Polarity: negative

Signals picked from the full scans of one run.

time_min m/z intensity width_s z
12.27 160.842 1.1e1 5 -
12.27 159.877 6.7e0 5 -
12.28 114.933 1.9e1 8 -
12.29 485.294 1.3e1 4 -
12.29 141.869 7.1e0 6 -
12.30 136.905 1.2e1 6 -
12.30 217.867 1.0e1 6 -
12.30 146.949 7.6e0 4 -
12.30 129.931 6.1e0 3 -
12.30 877.414 6.1e0 5 -
12.30 919.341 6.1e0 5 -
12.31 101.934 1.9e1 5 -
12.31 200.857 1.8e1 13 -
12.31 446.262 5.1e0 5 -
12.32 134.893 3.1e1 8 -
12.32 445.238 2.6e1 4 -
12.32 144.926 2.6e1 6 -
12.32 125.933 1.8e1 6 -
12.32 875.402 1.0e1 7 -
12.32 157.868 9.1e0 4 -
12.32 159.873 8.1e0 5 -
12.32 128.933 5.6e0 5 -
12.33 183.013 7.1e0 4 -
12.34 173.875 1.6e1 8 -
12.34 127.870 1.3e1 9 -
12.34 113.926 9.1e0 5 -
12.34 835.501 8.1e0 5 -
12.35 170.835 1.1e1 4 -
12.35 118.904 8.4e0 9 -
12.35 198.861 5.1e0 3 -
12.36 405.273 2.3e1 4 -
12.36 176.864 9.1e0 5 -
12.36 134.986 6.1e0 4 -
12.37 637.146 5.1e0 4 -
12.38 157.935 5.1e0 5 -
12.39 134.897 3.1e1 8 -
12.39 187.852 9.1e0 4 -
12.41 197.812 1.4e1 5 -
12.41 197.858 1.2e1 4 -
12.41 128.926 8.1e0 3 -
12.41 137.008 2.4e1 5 -
12.41 793.418 1.8e1 6 -
12.41 206.972 1.1e1 6 -
12.41 794.392 6.1e0 7 -
12.41 157.862 5.1e0 4 -
12.42 117.927 3.8e1 12 -
12.42 405.279 2.3e1 4 -
12.42 125.874 1.8e1 17 -
12.42 272.795 1.6e1 3 -
12.42 101.929 9.4e0 7 -
12.42 175.874 6.8e0 5 -
12.43 910.418 3.0e0 3 -
12.44 748.397 6.1e0 3 -
12.45 216.855 1.9e1 10 -
12.45 823.481 1.8e1 5 -
12.46 476.189 7.1e0 4 -
12.46 174.829 7.1e0 3 -
12.46 270.867 7.1e0 7 -
12.46 122.893 4.1e0 8 -
12.47 102.948 2.6e1 5 -
12.47 206.828 5.1e0 4 -
12.48 141.868 5.0e0 5 -
12.49 160.845 1.1e1 4 -
12.49 387.786 3.8e0 3 -
12.50 405.271 2.6e1 8 -
12.50 287.785 5.1e0 4 -
12.51 199.851 2.5e1 5 -
12.51 118.995 5.1e0 6 -
12.52 311.168 4.7e1 3 1
12.52 136.893 1.6e1 8 -
12.52 135.900 9.1e0 3 -
12.52 155.878 6.3e0 4 -
12.52 481.328 3.0e0 4 -
12.52 134.988 1.0e1 7 -
12.52 446.252 9.1e0 6 -
12.52 927.425 4.1e0 4 -
12.53 167.866 5.8e0 4 -
12.53 793.442 5.1e0 5 -
12.54 791.473 1.7e1 7 -
12.54 309.169 9.1e0 5 -
12.54 190.926 8.1e0 7 -
12.54 821.491 7.1e0 4 -
12.55 445.232 2.6e1 3 -
12.55 161.871 9.1e0 3 -
12.55 123.902 4.1e0 5 -
12.56 819.489 1.2e1 6 -
12.56 162.986 1.1e1 6 -
12.57 183.015 8.6e0 7 -
12.57 785.499 3.0e0 3 -
12.57 117.929 4.6e1 23 -
12.57 168.841 1.0e1 17 -
12.58 137.010 2.5e1 19 -
12.58 118.928 1.3e1 4 -
12.58 145.936 8.4e0 7 -
12.58 243.793 3.0e0 4 -
12.59 153.873 8.1e0 5 -
12.59 122.898 6.1e0 4 -
12.60 125.929 2.9e1 15 -
12.60 445.241 2.2e1 3 -
12.60 164.839 6.1e0 3 -
